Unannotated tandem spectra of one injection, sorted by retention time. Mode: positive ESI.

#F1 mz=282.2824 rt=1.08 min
strong (>30%): 282.279
medium (5-30%): 184.165 135.122 107.090 226.219 243.228 233.743 161.990 177.161 279.197 181.154 222.228 205.078 117.096 181.117 191.174 208.077 114.094 192.141 197.948 125.134 140.987 185.165 201.184 233.199 264.237 138.980 157.140

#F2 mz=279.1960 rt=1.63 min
strong (>30%): 279.193 203.098
medium (5-30%): 191.075 195.099 106.997 199.022 216.999 219.109 116.000 165.900 177.164 111.076 232.917 152.952 198.147 213.071 262.106 263.038 192.070 194.111 141.143 219.130 259.060 239.952 146.101 151.146 192.876 207.065

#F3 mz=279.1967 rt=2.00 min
strong (>30%): 279.194
medium (5-30%): 162.972 150.029 176.994 218.047 163.939 146.003 231.942 133.100 177.166 111.118 202.080 206.203 153.127 114.066 123.085 149.023 182.112 219.170 180.988 195.909 238.960 123.111 166.926 201.051 261.214 263.238 277.176

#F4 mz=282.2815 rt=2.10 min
strong (>30%): 282.278
medium (5-30%): 201.896 205.130 117.096 280.151 266.262 177.166 197.936 198.200 202.876
weak (<5%): 128.108 157.120 262.921 135.116 224.030 235.142 240.232 260.885 271.917 200.104 142.159 198.177 265.253 279.961 142.118 171.175 238.883 268.900

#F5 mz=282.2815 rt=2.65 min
strong (>30%): 282.279
medium (5-30%): 184.165 111.118 114.096 171.019
weak (<5%): 115.989 117.008 177.165 211.918 280.199 125.096 265.250 137.137 279.192 107.089 123.116 165.164 280.728 97.994 252.107 264.929 265.273 109.107 170.153 203.145 221.831 246.923 265.172

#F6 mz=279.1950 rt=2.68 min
strong (>30%): 279.192 199.995 107.099 114.090 249.989
medium (5-30%): 231.179 264.195 213.873 236.965 134.952 171.113 172.948 111.120 277.134 213.920 235.209 215.983 277.150 277.156 121.097 212.203 216.972 166.993 183.957 197.935 136.118 237.185 167.918

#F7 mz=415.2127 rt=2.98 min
strong (>30%): 219.097
medium (5-30%): 220.101 237.109 221.076 415.213 211.033 218.900 316.080 161.064 294.071 215.074 403.128 114.138 214.126 223.137 399.114 288.196 293.140 413.003 151.119 155.009 413.256 335.109 287.123 335.182
weak (<5%): 164.086 178.103 267.069

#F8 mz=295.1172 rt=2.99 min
strong (>30%): 219.098
medium (5-30%): 101.000 220.101 237.110 276.158 160.129 221.079 279.231 164.110 293.237
weak (<5%): 254.093 266.052 214.974 147.077 278.138 109.098 163.073 196.048 139.102 167.109 149.056 163.115 266.113 279.768 195.132 236.098 278.167 199.039

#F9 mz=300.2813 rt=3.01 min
strong (>30%): 219.097 264.230 140.141 235.163 220.104 281.184 252.743 234.968 253.082 223.096 291.772 220.147 123.089 150.093 222.109 285.084 138.092 280.161 197.972 198.113 185.103 224.128 276.154 285.204 137.058 151.067 240.130 298.171

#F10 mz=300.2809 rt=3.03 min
strong (>30%): 263.719 140.143 238.118 219.098 137.058 209.149 220.100 298.135 171.123 188.115 227.125 100.112 284.240 285.199 117.070 133.102 193.094 263.209 165.108 188.031 263.777 181.036 283.090 220.129 279.110 95.082 162.098 230.024

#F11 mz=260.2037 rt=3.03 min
strong (>30%): 219.098 260.201 216.173
medium (5-30%): 106.065 185.113 217.181 237.110 220.098 132.080 126.934 244.969 159.097 197.975 215.068 219.014 105.070 139.093 212.098 244.126 120.078 150.083 219.171 69.059 214.913 107.080 214.117 216.990 222.109

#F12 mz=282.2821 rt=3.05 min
strong (>30%): 282.279
medium (5-30%): 107.045 206.122 177.165 187.961 116.017 179.052 143.095 165.131 109.098 223.135 227.085 234.109 170.156 178.063 105.069 207.096 250.017 123.078 130.123 172.069 168.090 202.086 140.080 172.210 186.095 280.110 53.892

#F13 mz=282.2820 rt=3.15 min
strong (>30%): 282.278
medium (5-30%): 205.129 280.154
weak (<5%): 165.123 206.116 207.066 236.989 100.113 187.074 215.249 138.097 193.117 222.077 254.147 280.037 246.755 109.097 157.140 198.187 95.055 240.238 266.149 171.107 239.031 261.249 264.075 156.141 225.100

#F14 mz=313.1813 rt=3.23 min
strong (>30%): 270.157 311.134 311.158 157.098 227.126 311.289 235.136 255.139 256.248 194.083 281.169 238.090 173.139 150.007 144.018 186.090 105.070 296.949 161.094 228.888 279.082 279.116 311.104 136.109 282.143 159.112 219.106 245.119

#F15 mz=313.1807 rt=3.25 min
strong (>30%): 255.137 237.109 295.163 256.138 270.157 237.967 237.146 158.962 261.085 284.025 271.157 106.056 296.155 226.123 234.953 295.890 116.019 183.093 289.072 131.083 293.850 105.074 135.119 141.150 191.158 196.162 243.138 296.013

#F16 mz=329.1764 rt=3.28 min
strong (>30%): 327.155 241.142
medium (5-30%): 311.144 289.182 231.112 202.137 287.127 291.011 192.075 251.041 105.069 115.038 250.187 284.085 145.088 153.992 156.094 172.137 243.091 302.116 190.069 213.969 274.145 143.071 295.155 166.122 188.102 199.148

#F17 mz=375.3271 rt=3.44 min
strong (>30%): 270.242 271.244
medium (5-30%): 373.194 355.185 373.122 354.897 221.102 247.030 319.184 105.066 179.109 295.163 205.097 217.160 270.292 335.900
weak (<5%): 109.103 359.176 159.091 237.127 246.148 331.117 359.218 152.136 161.099 261.109 272.266 317.164

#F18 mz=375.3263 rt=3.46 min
strong (>30%): 270.240 375.322 271.244
medium (5-30%): 373.197 109.101 131.087 356.341 346.658 346.944 263.248 342.200 365.298 137.100 323.272 159.087 265.108 325.154 265.156 217.160 133.981 137.060 181.878 319.228 348.127 361.239 210.109 328.655 296.099

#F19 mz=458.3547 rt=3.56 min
strong (>30%): 244.190 455.299 312.248 412.301 417.110 114.125 456.270 313.254 433.677 263.164 412.057 348.120 367.187 456.332 347.014 231.061 335.284 382.900 331.972 334.108 432.220 282.284 135.089 368.225 456.156 277.138 279.159 310.013

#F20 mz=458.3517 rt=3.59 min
strong (>30%): 458.347
medium (5-30%): 244.188 198.149 456.324 312.251 313.255 377.146 417.210 114.127 412.306 321.121 165.126 219.097 296.133 153.095 202.057 313.157 345.144 343.822 175.072 265.014 440.329 455.328 335.178 261.165 266.218 314.249 362.223

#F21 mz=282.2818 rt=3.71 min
strong (>30%): 282.279
medium (5-30%): 280.207
weak (<5%): 264.136 267.179 142.124 244.104 196.082 209.109 212.203 153.127 156.148 227.226 231.209 111.078 250.114 135.050 139.116 235.979 121.099 133.100 203.102 270.066 252.718 138.055 138.097 226.078 242.902 140.139

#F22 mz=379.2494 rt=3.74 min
strong (>30%): 379.244 377.230
medium (5-30%): 242.208 279.123 301.680 321.129 296.140 362.242 348.655 169.062 178.058 280.114 330.896 323.075 167.110 311.041 221.025 266.178 284.166 295.196 304.263 333.161 150.952 274.866 214.147 260.044 279.086 281.148

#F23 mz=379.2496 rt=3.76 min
strong (>30%): 379.246 377.228
medium (5-30%): 304.259 316.263
weak (<5%): 364.313 359.170 315.101 315.140 339.110 309.827 249.095 324.393 319.163 246.095 260.105 194.185 195.141 376.902 377.186 157.143 197.123 302.140 152.104 211.143 240.208 298.195 149.100 151.101

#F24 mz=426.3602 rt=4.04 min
strong (>30%): 212.201 426.358
medium (5-30%): 424.264 114.126 424.209 423.288 121.066 368.050 197.137 423.259 107.050 128.997 161.092 226.953 299.062 343.033 389.240 213.201 339.214 365.089 319.135 352.180 214.217 370.130 382.235 390.197 312.246 389.193

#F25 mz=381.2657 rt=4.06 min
strong (>30%): 379.243
medium (5-30%): 125.056 304.257 334.159 147.117 295.274 154.096 170.112 113.120 295.230 297.917 364.264 262.225 306.257 107.087 233.169 330.664 143.088 299.148 379.152 169.082 185.117 199.112 321.928 346.229 346.270 137.056 207.036

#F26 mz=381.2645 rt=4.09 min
strong (>30%): 381.259
medium (5-30%): 379.245
weak (<5%): 329.225 329.872 378.705 230.782 304.258 366.306 263.215 269.050 240.955 303.230 212.165 242.214 179.951 194.182 328.720 279.748 281.147 366.211 253.072 267.068 363.189 105.005 154.135 331.211 360.282 214.007

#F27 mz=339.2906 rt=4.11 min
strong (>30%): 339.286
medium (5-30%): 323.211 135.115 337.269 278.215 229.162 277.215 240.191 259.200 337.167 148.054 330.135 262.170 175.066 300.154 137.089 171.125 237.074 263.128 119.091 209.111 178.140 206.160 260.208 337.225 133.098 155.102 163.142

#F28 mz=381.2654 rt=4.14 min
strong (>30%): 379.246
medium (5-30%): 178.089 154.103 150.137 304.262 305.272 325.153 154.082 309.851 379.289 196.207 284.233 307.163 301.132 205.116 226.951 157.063 184.123 228.190 237.032 238.179 282.273 254.826 345.177 340.174 349.078 379.205 205.158

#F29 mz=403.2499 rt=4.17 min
strong (>30%): 403.244
medium (5-30%): 354.994 339.297 368.897 197.218 355.110 149.097 165.085 203.111 379.892
weak (<5%): 371.206 386.269 156.963 187.001 305.161 322.900 114.124 359.912 365.328 401.234 298.273 304.257

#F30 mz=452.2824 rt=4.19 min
strong (>30%): 452.278 381.260
medium (5-30%): 380.226 233.114 107.083 167.029 390.053 231.140 383.064 439.250 160.095 191.130 364.663 366.264 413.731 449.326 450.259 360.241 405.145 247.211 312.172 287.943 299.152 385.225 170.148 199.151 279.123 286.843

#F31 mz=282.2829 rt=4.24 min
strong (>30%): 239.157 247.239 184.169 182.018 156.138 181.967 126.133 111.116 280.136 229.032 197.080 125.997 149.146 267.198 181.076 155.071 162.975 197.931 198.968 119.081 187.959 205.127 265.253 266.246 136.918 177.163 268.094 143.071

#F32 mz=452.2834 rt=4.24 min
strong (>30%): 382.263 381.257 429.509 266.097 267.185 382.082 432.298 449.304 193.047 254.105 446.016 266.149 340.187 163.116 374.907 404.840 419.243 367.243 419.291 199.106 286.294 390.253 421.221 429.241 376.899 394.084 294.928 366.089

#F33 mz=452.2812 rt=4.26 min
strong (>30%): 452.278
medium (5-30%): 381.260 450.289
weak (<5%): 324.194 230.251 327.671 302.895 175.088 319.113 309.225 389.350 434.681 340.226 413.245 309.008 359.154 420.246 244.020 372.242 326.098 231.058 330.172 371.213 404.028 289.076 430.116 151.146 317.302

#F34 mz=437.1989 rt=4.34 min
strong (>30%): 437.194
medium (5-30%): 239.136 434.309 435.299 158.959 380.180 167.091 310.245 259.096 311.248 367.145 370.881 226.950 369.231 303.110 319.188 353.178 362.235 93.069 105.068 347.041 164.919 261.115 387.393 291.895 202.072 230.185 335.813

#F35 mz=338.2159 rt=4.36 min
strong (>30%): 338.212
medium (5-30%): 212.165 179.961 178.970 298.319 336.216 313.179 299.682 145.102 256.175 112.108 187.144 199.131 202.035 313.965 123.114 135.115 137.054 252.102 126.935 169.080 229.189 119.042 230.040 236.135 295.093 282.960 93.070

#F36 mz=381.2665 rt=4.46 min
strong (>30%): 379.245
medium (5-30%): 379.291 141.090 364.233 348.300 187.071 261.156 280.071 301.110 362.321 202.165 234.983 152.123 341.122 294.211 304.257 318.850 378.234 314.162 233.144 249.095 298.879 302.202 313.171 378.318 193.119 273.192 294.150

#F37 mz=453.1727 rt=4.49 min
strong (>30%): 453.166
weak (<5%): 301.203 432.331 227.184 304.264 346.766 155.044 318.661 295.113 354.214 368.212 308.099 388.035 128.063 323.229 362.207 434.220 441.722 451.261 374.900 146.104 287.152 175.151 143.081 247.092 378.837 241.140 397.216

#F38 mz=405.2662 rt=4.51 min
strong (>30%): 403.241
medium (5-30%): 330.278 327.037 300.123 121.103 198.152 219.150 372.234 165.110 349.305 332.182 386.288 389.008 343.220 215.180 223.193 302.233 357.303 194.188 314.218 210.189 384.389 249.155 304.257 348.282 315.203 226.178 254.216

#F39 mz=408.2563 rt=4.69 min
strong (>30%): 405.261 194.191 406.254 362.742 267.118 154.057 361.750 327.174 359.912 361.246 293.209 162.974 329.155 303.145 319.152 359.259 186.908 270.977 365.716 159.117 252.981 286.183 313.369 352.852 186.139 214.249 263.161 314.928

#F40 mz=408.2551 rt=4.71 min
strong (>30%): 408.250
medium (5-30%): 405.263 194.191 406.238 366.150
weak (<5%): 217.013 292.146 349.164 180.197 290.109 332.273 374.266 324.978 394.286 370.095 172.028 241.038 251.931 238.145 253.012 242.000 364.176 296.166 308.190 313.254 390.253 392.265 216.067

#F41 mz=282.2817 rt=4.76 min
strong (>30%): 282.279
medium (5-30%): 168.951 251.110
weak (<5%): 156.131 212.197 262.899 94.064 101.003 181.154 205.116 178.831 198.186 227.154 262.074 193.158 203.088 240.995 242.137 253.120 111.078 118.076 114.090 235.200 140.984 170.160 203.137 133.048 158.937

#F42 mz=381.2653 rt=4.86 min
strong (>30%): 381.261
medium (5-30%): 379.244 343.131
weak (<5%): 304.341 165.057 158.100 318.246 172.077 333.689 366.089 300.137 230.091 323.143 257.972 302.209 240.195 267.121 378.294 279.186 333.017 338.023 379.290 187.030 246.005 256.220 287.160 318.885 144.102

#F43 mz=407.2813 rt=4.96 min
strong (>30%): 405.263 194.190 259.009 312.165 114.126 312.126 242.899 362.301 191.070 219.091 400.209 319.056 306.205 344.289 386.246 223.092 327.174 331.189 197.111 217.098 234.020 345.241 330.914 340.130 195.193 349.287 316.183 274.141

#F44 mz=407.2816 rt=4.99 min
strong (>30%): 343.129 405.265 194.192 374.261 288.166 60.928 297.216 300.920 317.980 390.246 399.218
medium (5-30%): 149.131 223.071 298.322 327.123 404.765 405.104 266.113 287.148 371.233 283.090 341.232 391.244 196.199 214.913 299.182 331.189 369.276

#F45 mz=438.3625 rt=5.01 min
strong (>30%): 438.357
medium (5-30%): 326.263 436.283 194.188 343.147 224.197
weak (<5%): 355.125 366.657 107.104 275.082 328.271 435.298 379.244 128.144 329.048 400.276 353.682 436.224 101.019 311.272 420.173 126.129 171.113 392.896 280.226 297.066 344.856 391.154

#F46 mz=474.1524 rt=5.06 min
strong (>30%): 309.173 472.152 474.147 310.179
medium (5-30%): 260.197 311.171 436.285 471.341 250.102 437.291 449.533 337.270 321.250 298.178 376.208 180.143 317.083 339.232 451.193 135.113 98.898 275.864 206.118 277.125 436.988 472.333 314.144 442.664

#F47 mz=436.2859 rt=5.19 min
strong (>30%): 436.282
medium (5-30%): 402.298
weak (<5%): 326.270 337.115 198.086 224.201 401.286 402.171 394.935 154.015 401.158 414.185 367.309 107.969 341.303 363.023 252.908 296.141 382.936 403.298 384.288 412.121 206.112 235.066 418.853 249.159 388.962 259.974

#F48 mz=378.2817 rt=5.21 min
strong (>30%): 362.307 240.194 282.243
medium (5-30%): 344.296 152.110 378.285 284.203 363.307 375.279 241.198 376.246 376.282 298.213 229.005 326.210 190.122 119.097 173.139 257.201 274.217 278.242 338.254 125.094 137.130 251.997 153.104 268.215 283.251

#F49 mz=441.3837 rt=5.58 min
strong (>30%): 441.377 226.216 438.288 327.270 424.320 402.290 330.733 212.197 357.139 428.986 412.885 115.134 197.205 127.128 351.119 425.744 296.256 438.436 125.096 152.942 154.118 303.220 377.181 106.072 327.206 126.129 140.142 196.201

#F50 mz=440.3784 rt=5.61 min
strong (>30%): 440.373
medium (5-30%): 438.297 326.266 437.285 212.200 404.317 402.293 226.214 438.357 357.142 194.189 437.195
weak (<5%): 438.195 403.300 370.237 128.141 196.205 353.993 421.320 158.964 416.186 166.173 212.231 297.247 293.055 327.279 173.097 201.173

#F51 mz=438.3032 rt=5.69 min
strong (>30%): 436.279 357.145 404.309 226.220 358.150 318.281 218.017 385.272 416.188
medium (5-30%): 208.212 196.201 298.168 306.246 400.065 266.211 369.300 375.174 324.207 126.126 355.151 396.344 402.294 219.100 307.198 346.306 405.249 326.263 312.253

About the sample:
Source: Cyanobacteria
Acquired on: maXis
Preparation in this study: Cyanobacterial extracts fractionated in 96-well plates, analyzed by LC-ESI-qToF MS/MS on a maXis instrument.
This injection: method: LC-ESI-qToF MS/MS, maXis
Title: Cyanobacteria
Accession: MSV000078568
